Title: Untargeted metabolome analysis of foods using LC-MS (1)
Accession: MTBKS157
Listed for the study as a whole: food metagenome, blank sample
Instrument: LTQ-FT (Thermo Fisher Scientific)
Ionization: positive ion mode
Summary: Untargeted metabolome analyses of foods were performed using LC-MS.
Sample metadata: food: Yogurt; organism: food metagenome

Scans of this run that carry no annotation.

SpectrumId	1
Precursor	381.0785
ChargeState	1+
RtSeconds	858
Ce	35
Ion m/z  INTENSITY
170.0592  126
215.9653  167
235.2787  141
253.8258  100
260.1538  85
278.3359  121
322.2198  289
338.1230  132
340.0197  142
345.3960  111
363.3994  244
364.4377  636
372.9235  999
373.8491  117

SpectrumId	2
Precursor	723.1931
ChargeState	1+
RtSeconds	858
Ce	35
Ion m/z  INTENSITY
381.1874  244
383.0070  104
468.1174  178
486.2968  404
504.2068  167
532.9800  130
537.1656  104
553.1968  216
554.2221  297
566.9771  110
626.3693  145
627.0200  999
629.2498  150
664.9796  131

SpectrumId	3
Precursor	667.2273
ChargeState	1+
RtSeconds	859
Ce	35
Ion m/z  INTENSITY
324.8550  312
342.8980  198
474.9311  70
479.4090  53
486.4193  140
487.0421  479
495.8071  150
504.9545  282
558.8856  56
569.0570  132
631.0528  62
648.8831  999
650.0319  125
651.4044  89

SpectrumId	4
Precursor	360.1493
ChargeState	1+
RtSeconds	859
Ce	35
Ion m/z  INTENSITY
271.1963  288
272.0206  172
279.8544  153
306.8265  227
314.7641  215
324.7725  250
325.6952  547
326.3750  150
330.9825  156
332.2289  157
343.2109  999
344.0985  631
352.0537  530
352.8444  327

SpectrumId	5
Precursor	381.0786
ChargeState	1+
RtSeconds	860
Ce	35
Ion m/z  INTENSITY
170.1329  71
207.9402  96
296.8311  159
327.3313  64
336.1314  309
339.7867  129
346.1725  250
371.4505  423
373.2209  999

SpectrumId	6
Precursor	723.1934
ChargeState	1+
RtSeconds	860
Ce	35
Ion m/z  INTENSITY
373.3767  74
380.9380  194
382.2155  212
383.1703  371
477.4187  93
486.1544  198
504.3896  152
532.9691  157
566.9786  83
598.2499  220
627.0313  999
681.6105  133
706.4463  142
707.5112  75

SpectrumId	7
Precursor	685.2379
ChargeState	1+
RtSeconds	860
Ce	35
Ion m/z  INTENSITY
336.9597  254
344.9264  446
396.0616  328
404.9607  239
482.4354  709
488.8663  841
495.3771  999
516.2468  599
529.0689  495
588.5606  371
589.1782  695
641.0745  626
655.5993  706
667.8099  930

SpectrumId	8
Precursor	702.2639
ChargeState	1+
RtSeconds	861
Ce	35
Ion m/z  INTENSITY
458.2839  53
509.1331  44
531.8776  68
541.1058  51
567.6964  58
571.6212  105
583.4810  34
613.1141  32
614.3837  59
629.8044  24
654.6882  29
667.2539  41
686.4072  999
693.3836  49

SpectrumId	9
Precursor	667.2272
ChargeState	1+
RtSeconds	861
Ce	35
Ion m/z  INTENSITY
325.0959  323
342.9120  172
486.8795  859
504.9526  151
547.0684  394
569.0450  72
576.7946  100
613.2192  72
617.5524  102
622.2852  113
630.9515  185
631.6209  141
648.9700  999
650.4908  181

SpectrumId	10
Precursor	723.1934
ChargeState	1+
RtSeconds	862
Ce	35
Ion m/z  INTENSITY
383.0381  713
450.0811  129
459.3558  208
476.3066  187
505.0596  296
505.7782  126
507.3291  292
532.9702  855
553.6039  367
555.4583  472
567.2603  169
592.3848  262
627.2062  999
688.4171  266

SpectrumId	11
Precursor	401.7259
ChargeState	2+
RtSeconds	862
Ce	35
Ion m/z  INTENSITY
146.9941  29
244.2222  454
281.3200  69
282.3010  24
299.2852  715
392.8647  81
504.2720  999
559.3677  903
603.3748  48
656.5104  114

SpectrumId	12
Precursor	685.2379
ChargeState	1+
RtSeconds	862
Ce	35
Ion m/z  INTENSITY
282.1468  143
287.2468  98
345.2572  137
405.3763  104
435.2192  272
493.7953  331
495.1691  999
567.3228  81
584.5335  158
587.9473  102
589.1744  672
597.1542  144
628.2308  82
650.9759  250

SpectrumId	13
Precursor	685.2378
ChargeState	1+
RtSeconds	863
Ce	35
Ion m/z  INTENSITY
271.1889  72
324.8886  366
343.0681  799
396.2546  58
479.2609  53
486.8416  438
504.7416  327
505.4937  63
514.1275  57
518.0173  70
574.3304  47
626.7148  54
648.8945  410
666.9116  999

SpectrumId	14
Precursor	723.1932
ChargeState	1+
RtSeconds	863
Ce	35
Ion m/z  INTENSITY
380.0842  68
381.1446  999
426.6686  47
522.0759  163
586.2398  34
613.9612  96
614.6107  26
622.8983  37
624.0796  180
625.1871  87
632.7772  27
658.6450  39
703.3104  43
704.1159  44

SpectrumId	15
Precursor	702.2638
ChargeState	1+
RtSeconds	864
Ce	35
Ion m/z  INTENSITY
421.2781  30
458.5090  36
493.1575  45
556.9151  29
571.5723  172
594.3620  37
603.2125  49
604.5582  23
613.3737  46
643.0971  27
644.6298  61
667.1339  82
686.4976  999
687.2327  27

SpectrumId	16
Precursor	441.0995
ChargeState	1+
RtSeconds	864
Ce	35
Ion m/z  INTENSITY
261.2443  40
315.2013  41
324.8529  256
342.8920  999
343.7771  32
352.8844  43
354.2385  68
365.4103  207
395.0340  348
399.8403  171
409.0032  36
423.4146  55

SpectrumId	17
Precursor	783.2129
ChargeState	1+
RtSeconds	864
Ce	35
Ion m/z  INTENSITY
358.0131  104
365.3802  553
366.3743  97
382.8584  126
396.8165  268
409.3129  117
441.2643  999
492.2952  182
567.4892  94
659.5850  401
745.2751  394
746.7873  663
762.7900  210
765.5929  284

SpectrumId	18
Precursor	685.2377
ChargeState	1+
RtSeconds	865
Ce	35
Ion m/z  INTENSITY
270.9597  131
324.8400  354
342.1752  242
342.9291  547
375.4606  54
429.8125  61
486.8201  250
505.1386  328
564.8041  200
621.9528  55
648.8826  217
657.8320  63
666.5063  500
667.1263  999

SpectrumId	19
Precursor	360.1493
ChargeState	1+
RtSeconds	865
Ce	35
Ion m/z  INTENSITY
288.7621  35
324.8628  219
342.9757  999

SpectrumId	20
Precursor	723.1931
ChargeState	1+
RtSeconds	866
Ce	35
Ion m/z  INTENSITY
381.1867  999
513.1959  25
519.4410  35
522.0582  88
530.1585  188
531.2714  32
543.2153  192
548.7855  35
560.9962  52
627.4872  119

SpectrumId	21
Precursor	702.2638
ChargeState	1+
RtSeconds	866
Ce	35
Ion m/z  INTENSITY
408.9670  35
458.3519  44
465.4136  36
476.6564  29
533.2357  35
546.1307  45
568.4693  71
570.7852  43
577.6591  106
599.5589  48
604.4343  44
616.9142  23
685.0563  76
686.5083  999

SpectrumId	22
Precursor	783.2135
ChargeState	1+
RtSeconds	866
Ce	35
Ion m/z  INTENSITY
331.3566  468
441.3836  999
492.3060  136
513.1944  262
585.2752  809
618.4119  316
667.2169  493

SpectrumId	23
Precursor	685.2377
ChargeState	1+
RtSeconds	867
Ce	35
Ion m/z  INTENSITY
241.1747  27
323.0287  25
324.8524  214
342.7968  773
347.3602  32
467.2111  43
482.4939  21
486.7089  84
504.8488  361
587.0439  21
648.9732  478
666.9174  999

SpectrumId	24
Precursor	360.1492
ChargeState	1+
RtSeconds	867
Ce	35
Ion m/z  INTENSITY
162.9212  35
305.9497  27
306.7237  82
324.9064  220
342.8911  999

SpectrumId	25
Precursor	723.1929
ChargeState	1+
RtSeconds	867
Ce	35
Ion m/z  INTENSITY
381.1334  999
530.3455  27
551.1900  39
605.8165  26
625.3320  109
633.0317  31
634.7286  37
641.1473  26
703.9515  43

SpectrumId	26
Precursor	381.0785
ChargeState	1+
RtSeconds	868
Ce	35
Ion m/z  INTENSITY
203.1551  221
233.8338  429
249.0516  342
260.9105  215
289.9695  111
291.1648  147
308.9807  127
321.1562  221
343.9295  253
351.0636  525
363.2337  999
363.8514  302
372.3990  265

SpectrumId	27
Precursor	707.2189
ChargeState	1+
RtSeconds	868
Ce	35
Ion m/z  INTENSITY
365.2368  999

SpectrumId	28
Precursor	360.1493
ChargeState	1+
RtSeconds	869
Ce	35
Ion m/z  INTENSITY
162.8669  47
180.7853  22
271.0302  36
288.8470  27
305.9724  24
306.8769  109
324.2520  22
324.9539  282
342.8567  999

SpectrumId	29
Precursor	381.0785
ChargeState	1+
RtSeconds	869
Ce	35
Ion m/z  INTENSITY
252.2246  112
290.1168  134
321.0549  33
334.8573  176
345.0772  33
362.2917  30
363.4392  223
365.3043  999

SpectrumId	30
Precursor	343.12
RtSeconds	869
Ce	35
Ion m/z  INTENSITY
162.9830  78
202.8253  27
307.0939  38
307.7504  21
324.3789  95
325.0293  999
326.9594  199
331.6531  30
337.3543  60
